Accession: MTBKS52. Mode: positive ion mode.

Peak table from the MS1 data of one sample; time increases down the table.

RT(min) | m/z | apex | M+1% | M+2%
8.38 | 169.975 | 2.4e1 | - | -
8.39 | 154.998 | 3.6e1 | - | -
8.40 | 171.991 | 2.0e1 | - | -
8.41 | 185.986 | 1.5e1 | - | -
8.43 | 154.994 | 3.4e1 | - | -
8.44 | 228.196 | 1.3e1 | - | -
8.45 | 186.957 | 5.2e1 | - | -
8.45 | 241.883 | 2.8e1 | - | -
8.50 | 115.964 | 3.6e1 | - | -
8.52 | 112.515 | 1.3e1 | - | -
8.52 | 184.984 | 2.9e1 | - | -
8.52 | 114.967 | 1.3e1 | - | -
8.53 | 186.954 | 6.2e1 | - | -
8.53 | 158.001 | 1.4e1 | - | -
8.54 | 102.091 | 2.1e1 | - | -
8.55 | 201.008 | 2.4e1 | - | -
8.57 | 154.995 | 3.7e1 | - | -
8.57 | 182.983 | 3.5e1 | - | -
8.58 | 169.977 | 2.3e1 | - | -
8.58 | 258.884 | 1.5e1 | - | -
8.58 | 113.061 | 1.3e1 | - | -
8.59 | 128.953 | 6.7e1 | - | -
8.59 | 114.969 | 1.7e1 | - | -
8.60 | 112.961 | 1.9e1 | - | -
8.61 | 241.883 | 3.1e1 | - | -
8.61 | 467.277 | 1.4e1 | - | -
8.62 | 143.956 | 2.4e1 | - | -
8.65 | 102.091 | 1.9e1 | - | -
8.66 | 185.985 | 1.7e1 | - | -
8.67 | 184.982 | 2.1e1 | - | -
8.70 | 182.985 | 3.5e1 | - | -
8.71 | 159.968 | 1.5e1 | - | -
8.72 | 186.956 | 6.1e1 | - | -
8.73 | 128.951 | 6.7e1 | - | -
8.74 | 303.880 | 1.5e1 | - | -
8.76 | 143.964 | 2.0e1 | - | -
8.77 | 182.978 | 3.5e1 | - | -
8.77 | 169.973 | 1.8e1 | - | -
8.79 | 258.884 | 1.9e1 | - | -
8.81 | 112.517 | 1.5e1 | - | -
8.82 | 169.979 | 2.3e1 | - | -
8.83 | 201.009 | 2.7e1 | - | -
8.83 | 184.981 | 2.2e1 | - | -
8.85 | 467.280 | 1.8e1 | - | -
8.86 | 185.988 | 1.6e1 | - | -
8.89 | 186.958 | 5.7e1 | - | -
8.89 | 241.884 | 2.9e1 | - | -
8.90 | 111.519 | 2.2e1 | - | -
8.90 | 115.965 | 2.8e1 | - | -
8.90 | 303.885 | 1.4e1 | - | -
8.90 | 185.985 | 1.3e1 | - | -
8.93 | 143.957 | 2.1e1 | - | -
8.94 | 169.977 | 2.3e1 | - | -
8.96 | 112.516 | 1.4e1 | - | -
8.97 | 410.166 | 1.9e1 | - | -
8.97 | 405.201 | 1.5e1 | - | -
8.98 | 475.241 | 2.5e1 | - | -
8.98 | 419.228 | 2.3e1 | - | -
8.98 | 159.961 | 1.5e1 | - | -
8.99 | 121.064 | 6.1e1 | - | -
8.99 | 404.207 | 5.8e1 | - | -
8.99 | 267.121 | 4.5e1 | 13 | -
8.99 | 790.382 | 2.1e1 | - | -
8.99 | 114.968 | 1.4e1 | - | -
9.00 | 154.994 | 4.5e1 | - | -
9.00 | 267.123 | 4.1e1 | - | -
9.01 | 425.139 | 3.0e1 | - | -
9.01 | 489.111 | 2.2e1 | - | -
9.01 | 487.109 | 2.6e1 | - | -
9.02 | 275.200 | 2.7e1 | - | -
9.02 | 488.270 | 2.4e1 | - | -
9.04 | 467.250 | 3.2e1 | - | -
9.04 | 389.189 | 2.5e1 | - | -
9.05 | 369.163 | 1.7e1 | - | -
9.06 | 128.954 | 5.3e1 | - | -
9.10 | 139.984 | 3.1e1 | - | -
9.10 | 111.519 | 2.5e1 | - | -
9.10 | 113.013 | 1.4e1 | - | -
9.11 | 303.884 | 1.3e1 | - | -
9.12 | 488.258 | 2.4e1 | - | -
9.12 | 112.515 | 1.6e1 | - | -
9.13 | 433.239 | 2.9e1 | - | -
9.13 | 488.269 | 2.0e1 | - | -
9.13 | 487.096 | 1.9e1 | - | -
9.14 | 111.982 | 3.0e1 | - | -
9.14 | 288.281 | 1.4e1 | - | -
9.16 | 128.951 | 6.0e1 | - | -
9.17 | 111.518 | 2.1e1 | - | -
9.18 | 201.006 | 2.9e1 | - | -
9.18 | 369.161 | 2.2e1 | - | -
9.19 | 389.182 | 3.4e1 | - | -
9.19 | 488.265 | 1.9e1 | - | -
9.19 | 171.992 | 1.5e1 | - | -
9.19 | 321.053 | 1.4e1 | - | -
9.20 | 419.224 | 3.5e1 | - | -
9.20 | 241.884 | 3.0e1 | - | -
9.20 | 143.957 | 2.2e1 | - | -
9.20 | 102.092 | 2.0e1 | - | -
9.20 | 140.990 | 1.7e1 | - | -
9.21 | 267.119 | 5.6e1 | - | -
9.21 | 182.980 | 3.9e1 | - | -
9.22 | 186.957 | 5.5e1 | - | -
9.22 | 112.965 | 1.8e1 | - | -
9.23 | 154.995 | 3.9e1 | - | -
9.23 | 139.982 | 3.8e1 | - | -
9.23 | 487.104 | 2.6e1 | - | -
9.23 | 790.374 | 1.8e1 | - | -
9.23 | 433.235 | 2.6e1 | - | -
9.23 | 369.174 | 2.0e1 | - | -
9.24 | 404.204 | 6.3e1 | - | -
9.24 | 258.894 | 1.4e1 | - | -
9.25 | 475.251 | 3.3e1 | - | -
9.25 | 281.101 | 2.6e1 | - | -
9.26 | 154.991 | 4.1e1 | - | -
9.26 | 115.964 | 3.5e1 | - | -
9.26 | 389.190 | 3.4e1 | - | -
9.26 | 156.982 | 1.5e1 | - | -
9.28 | 184.981 | 2.1e1 | - | -
9.28 | 143.961 | 2.0e1 | - | -
9.30 | 154.998 | 3.5e1 | - | -
9.30 | 243.886 | 1.3e1 | - | -
9.34 | 201.010 | 2.8e1 | - | -
9.34 | 111.982 | 2.4e1 | - | -
9.35 | 143.957 | 2.4e1 | - | -
9.36 | 100.508 | 3.4e1 | - | -
9.36 | 158.003 | 1.3e1 | - | -
9.37 | 154.989 | 4.1e1 | - | -
9.37 | 258.890 | 1.7e1 | - | -
9.39 | 139.986 | 4.0e1 | - | -
9.41 | 111.980 | 2.4e1 | - | -
9.43 | 241.884 | 3.3e1 | - | -
9.43 | 258.885 | 1.4e1 | - | -
9.45 | 111.519 | 2.7e1 | - | -
9.45 | 145.929 | 1.7e1 | - | -
9.45 | 113.014 | 1.7e1 | - | -
9.46 | 128.954 | 6.4e1 | - | -
9.46 | 145.954 | 2.0e1 | - | -
9.46 | 112.957 | 1.6e1 | - | -
9.48 | 112.013 | 6.3e1 | - | -
9.49 | 159.965 | 1.6e1 | - | -
9.54 | 130.966 | 5.9e1 | - | -
9.55 | 112.515 | 1.7e1 | - | -
9.56 | 111.982 | 2.8e1 | - | -
9.56 | 165.985 | 1.6e1 | - | -
9.57 | 100.508 | 3.7e1 | - | -
9.57 | 115.965 | 3.6e1 | - | -
9.58 | 241.883 | 3.6e1 | - | -
9.58 | 169.976 | 1.4e1 | - | -
9.59 | 143.958 | 2.5e1 | - | -
9.61 | 159.967 | 1.6e1 | - | -
9.61 | 154.992 | 4.1e1 | - | -
9.61 | 241.880 | 3.5e1 | - | -
9.61 | 171.995 | 1.7e1 | - | -
9.61 | 243.887 | 1.3e1 | - | -
9.64 | 186.958 | 5.9e1 | - | -
9.65 | 156.970 | 1.6e1 | - | -
9.65 | 171.990 | 1.4e1 | - | -
9.66 | 111.517 | 2.2e1 | - | -
9.67 | 128.951 | 6.4e1 | - | -
9.67 | 165.984 | 1.9e1 | - | -
9.68 | 143.957 | 2.5e1 | - | -
9.70 | 140.990 | 2.0e1 | - | -
9.71 | 154.995 | 3.9e1 | - | -
9.71 | 111.520 | 2.3e1 | - | -
9.72 | 159.967 | 1.8e1 | - | -
9.72 | 112.518 | 1.5e1 | - | -
9.74 | 139.985 | 3.4e1 | - | -
9.74 | 140.994 | 1.4e1 | - | -
9.77 | 184.982 | 2.3e1 | - | -
9.78 | 143.962 | 3.3e1 | - | -
9.78 | 169.974 | 1.9e1 | - | -
9.79 | 111.518 | 2.6e1 | - | -
9.79 | 243.882 | 1.4e1 | - | -
9.81 | 102.091 | 2.0e1 | - | -
9.81 | 157.998 | 1.3e1 | - | -
9.82 | 241.883 | 4.1e1 | - | -
9.83 | 201.005 | 2.5e1 | - | -
9.87 | 128.951 | 5.9e1 | - | -
9.88 | 154.997 | 3.9e1 | - | -
9.88 | 100.506 | 3.8e1 | - | -
9.90 | 186.960 | 5.8e1 | - | -
9.90 | 182.978 | 4.0e1 | - | -
9.90 | 143.957 | 2.4e1 | - | -
9.91 | 130.967 | 5.6e1 | 9 | -
9.91 | 184.985 | 3.9e1 | - | -
9.91 | 140.990 | 1.6e1 | - | -
9.93 | 100.508 | 4.1e1 | - | -
9.93 | 416.207 | 2.0e1 | - | -
9.93 | 201.010 | 1.8e1 | - | -
9.94 | 183.083 | 3.7e1 | - | -
9.95 | 201.005 | 2.6e1 | - | -
9.96 | 241.885 | 4.2e1 | - | -
9.97 | 415.211 | 4.8e1 | - | -
9.97 | 183.079 | 3.5e1 | - | -
9.97 | 111.980 | 2.8e1 | - | -
9.97 | 446.252 | 1.9e1 | - | -
9.98 | 460.267 | 1.7e1 | - | -
9.99 | 128.950 | 4.7e1 | - | -
10.00 | 115.965 | 3.4e1 | - | -
10.00 | 102.091 | 2.4e1 | - | -
10.00 | 169.979 | 1.6e1 | - | -
10.00 | 154.999 | 3.9e1 | - | -
10.04 | 139.986 | 5.3e1 | - | -
10.06 | 186.956 | 5.5e1 | - | -
10.06 | 145.949 | 1.6e1 | - | -
10.07 | 128.952 | 5.6e1 | - | -
10.07 | 113.014 | 2.2e1 | - | -
10.09 | 243.888 | 1.8e1 | - | -
10.10 | 143.960 | 2.8e1 | - | -
10.10 | 140.995 | 1.4e1 | - | -
10.11 | 115.963 | 3.2e1 | - | -
10.11 | 201.007 | 2.7e1 | - | -
10.12 | 130.967 | 4.9e1 | - | -
10.12 | 416.211 | 1.4e1 | - | -
10.13 | 130.964 | 4.7e1 | - | -
10.13 | 112.516 | 1.9e1 | - | -
10.13 | 100.009 | 1.5e1 | - | -
10.14 | 337.232 | 3.2e1 | - | -
10.14 | 159.966 | 1.6e1 | - | -
10.15 | 337.237 | 2.9e1 | - | -
10.15 | 111.518 | 2.8e1 | - | -
10.16 | 416.221 | 2.1e1 | - | -
10.16 | 318.300 | 1.6e1 | - | -
10.16 | 184.987 | 3.1e1 | - | -
10.16 | 258.886 | 1.4e1 | - | -
10.18 | 699.352 | 5.7e1 | 50 | -
10.19 | 366.142 | 5.4e1 | 43 | -
10.19 | 201.002 | 2.6e1 | - | -
10.19 | 733.304 | 1.9e1 | - | -
10.20 | 415.208 | 5.3e1 | - | -
10.20 | 184.981 | 2.7e1 | - | -
10.20 | 732.284 | 2.4e1 | - | -
10.20 | 571.237 | 2.2e1 | - | -
10.20 | 191.181 | 2.1e1 | - | -
10.20 | 140.994 | 1.5e1 | - | -
10.21 | 695.391 | 2.7e1 | - | -
10.21 | 705.323 | 2.2e1 | - | -
10.21 | 705.835 | 1.6e1 | - | -
10.22 | 569.234 | 2.7e1 | - | -
10.22 | 145.952 | 2.4e1 | - | -
10.22 | 102.087 | 1.4e1 | - | -
10.22 | 158.001 | 1.3e1 | - | -
10.22 | 135.116 | 2.7e1 | - | -
10.22 | 201.008 | 2.5e1 | - | -
10.24 | 184.986 | 2.6e1 | - | -
10.24 | 677.386 | 1.9e1 | - | -
10.25 | 154.995 | 3.8e1 | - | -
10.26 | 404.341 | 2.6e1 | - | -
10.26 | 360.308 | 2.4e1 | - | -
10.27 | 381.263 | 4.6e1 | - | -
10.27 | 115.965 | 3.3e1 | - | -
10.27 | 390.318 | 5.3e1 | - | -
10.27 | 695.397 | 2.6e1 | - | -
10.30 | 477.272 | 3.5e1 | - | -
10.31 | 241.888 | 3.2e1 | - | -
10.31 | 191.181 | 2.3e1 | - | -
10.31 | 243.205 | 1.3e1 | - | -
10.32 | 201.008 | 2.2e1 | - | -
10.33 | 705.326 | 1.8e1 | - | -
10.34 | 186.962 | 5.2e1 | - | -
10.34 | 117.957 | 1.3e1 | - | -
10.35 | 699.360 | 4.8e1 | 46 | -
10.35 | 130.968 | 4.0e1 | - | -
10.35 | 732.284 | 1.8e1 | - | -
10.35 | 366.643 | 1.6e1 | - | -
10.37 | 492.270 | 3.7e1 | - | -
10.37 | 700.349 | 2.2e1 | - | -
10.37 | 113.015 | 2.1e1 | - | -
10.38 | 390.325 | 5.4e1 | - | -
10.38 | 381.257 | 4.1e1 | - | -
10.38 | 366.652 | 1.7e1 | - | -
10.38 | 404.336 | 4.4e1 | - | -
10.38 | 191.175 | 2.4e1 | - | -
10.38 | 677.370 | 2.0e1 | - | -
10.38 | 240.099 | 1.3e1 | - | -
10.39 | 140.994 | 1.9e1 | - | -
10.40 | 336.258 | 1.5e1 | - | -
10.42 | 243.884 | 1.5e1 | - | -
10.42 | 480.291 | 1.3e1 | - | -
10.43 | 366.144 | 5.9e1 | 53 | -
10.43 | 573.218 | 2.3e1 | - | -
10.43 | 516.310 | 2.2e1 | - | -
10.43 | 140.990 | 1.9e1 | - | -
10.44 | 368.145 | 5.6e1 | 45 | -
10.44 | 515.316 | 4.9e1 | - | -
10.44 | 704.314 | 4.8e1 | - | -
10.44 | 704.832 | 3.2e1 | - | -
10.44 | 521.277 | 3.2e1 | - | -
10.44 | 741.265 | 1.6e1 | - | -
10.44 | 117.954 | 1.3e1 | - | -
10.45 | 677.367 | 3.9e1 | - | -
10.45 | 569.236 | 3.9e1 | - | -
10.45 | 733.292 | 3.0e1 | - | -
10.45 | 258.891 | 1.9e1 | - | -
10.46 | 243.210 | 2.2e1 | - | -
10.47 | 169.978 | 2.2e1 | - | -
10.47 | 728.292 | 1.9e1 | - | -
10.48 | 128.949 | 4.1e1 | - | -
10.49 | 390.321 | 4.9e1 | - | -
10.49 | 115.962 | 3.2e1 | - | -
10.49 | 113.013 | 1.8e1 | - | -
10.49 | 130.965 | 4.3e1 | - | -
10.51 | 186.960 | 5.7e1 | - | -
10.51 | 735.305 | 1.4e1 | - | -
10.51 | 156.989 | 1.3e1 | - | -
10.53 | 100.011 | 1.5e1 | - | -
10.54 | 368.149 | 3.4e1 | - | -
10.54 | 293.215 | 1.3e1 | - | -
10.55 | 571.231 | 1.5e1 | - | -
10.55 | 469.140 | 1.4e1 | - | -
10.57 | 261.218 | 5.0e1 | - | -
10.58 | 182.980 | 4.7e1 | - | -
10.58 | 595.277 | 2.6e1 | - | -
10.58 | 165.982 | 1.4e1 | - | -
10.59 | 241.884 | 3.0e1 | - | -
10.59 | 102.092 | 1.8e1 | - | -
10.60 | 452.239 | 3.1e1 | - | -
10.60 | 286.619 | 2.2e1 | - | -
10.60 | 240.095 | 1.5e1 | - | -
10.60 | 262.220 | 1.5e1 | - | -
10.60 | 139.986 | 4.4e1 | - | -
10.62 | 492.269 | 5.2e1 | - | -
10.62 | 733.289 | 1.8e1 | - | -
10.64 | 140.995 | 2.3e1 | - | -
10.64 | 100.011 | 1.4e1 | - | -
10.65 | 139.989 | 3.9e1 | - | -
10.65 | 153.986 | 1.5e1 | - | -
10.65 | 696.407 | 1.3e1 | - | -
10.65 | 143.959 | 2.9e1 | - | -
10.65 | 366.147 | 2.2e1 | - | -
10.66 | 201.010 | 2.1e1 | - | -
10.67 | 468.310 | 1.7e1 | - | -
10.68 | 100.010 | 1.6e1 | - | -
10.69 | 186.959 | 5.1e1 | - | -
10.69 | 115.963 | 3.2e1 | - | -
10.69 | 498.312 | 1.5e1 | - | -
10.70 | 595.272 | 2.3e1 | - | -
10.70 | 705.824 | 1.9e1 | - | -
10.70 | 293.212 | 1.3e1 | - | -
10.71 | 285.118 | 1.8e1 | - | -
10.71 | 258.886 | 1.5e1 | - | -
10.71 | 172.001 | 1.3e1 | - | -
10.71 | 367.146 | 6.4e1 | 41 | -
10.71 | 184.983 | 2.8e1 | - | -
10.71 | 275.206 | 2.5e1 | - | -
10.71 | 336.263 | 2.3e1 | - | -
10.71 | 704.317 | 1.9e1 | - | -
10.71 | 704.830 | 1.4e1 | - | -
10.73 | 577.277 | 2.1e1 | 36 | -
10.74 | 595.283 | 3.8e1 | 35 | -
10.74 | 478.280 | 1.7e1 | - | -
10.74 | 617.241 | 1.5e1 | - | -
10.75 | 169.977 | 1.5e1 | - | -
10.75 | 468.303 | 1.5e1 | - | -
10.76 | 110.017 | 5.1e1 | - | -
10.76 | 156.991 | 1.3e1 | - | -
10.77 | 100.508 | 4.7e1 | - | -
10.77 | 130.968 | 4.3e1 | - | -
10.78 | 117.960 | 1.7e1 | - | -
10.78 | 112.957 | 1.4e1 | - | -
10.79 | 477.276 | 6.5e1 | - | -
10.80 | 184.986 | 3.5e1 | - | -
10.80 | 111.519 | 3.2e1 | - | -
10.81 | 520.291 | 6.6e1 | - | -
10.81 | 145.950 | 1.9e1 | - | -
10.82 | 111.978 | 2.8e1 | - | -
10.85 | 140.991 | 2.0e1 | - | -
10.85 | 333.148 | 1.4e1 | - | -
10.86 | 154.993 | 3.7e1 | - | -
10.86 | 113.017 | 1.7e1 | - | -
10.86 | 335.129 | 1.4e1 | - | -
10.87 | 139.985 | 5.0e1 | - | -
10.87 | 577.274 | 2.9e1 | - | -
10.89 | 182.983 | 3.8e1 | - | -
10.90 | 241.886 | 4.2e1 | - | -
10.92 | 331.132 | 2.2e1 | - | -
10.93 | 1016.540 | 1.9e1 | - | -
10.93 | 159.968 | 1.5e1 | - | -
10.93 | 520.262 | 4.7e1 | - | -
10.93 | 156.980 | 2.0e1 | - | -
10.94 | 1016.521 | 2.2e1 | - | -
10.94 | 169.982 | 1.7e1 | - | -
10.97 | 241.881 | 3.6e1 | - | -
10.97 | 165.984 | 1.6e1 | - | -
10.98 | 143.961 | 3.2e1 | - | -
10.98 | 113.016 | 2.0e1 | - | -
10.98 | 117.960 | 1.4e1 | - | -
10.98 | 169.977 | 1.5e1 | - | -
10.99 | 139.986 | 4.7e1 | - | -
10.99 | 469.230 | 3.2e1 | - | -
11.00 | 558.165 | 5.8e1 | - | -
11.00 | 130.965 | 3.3e1 | - | -
11.00 | 527.240 | 2.7e1 | - | -
11.00 | 348.140 | 2.2e1 | - | -
11.00 | 1009.470 | 1.3e1 | - | -
11.01 | 241.887 | 4.3e1 | - | -
11.01 | 115.966 | 3.4e1 | - | -
11.01 | 243.887 | 1.8e1 | - | -
11.01 | 470.242 | 1.6e1 | - | -
11.02 | 487.250 | 6.6e1 | - | -
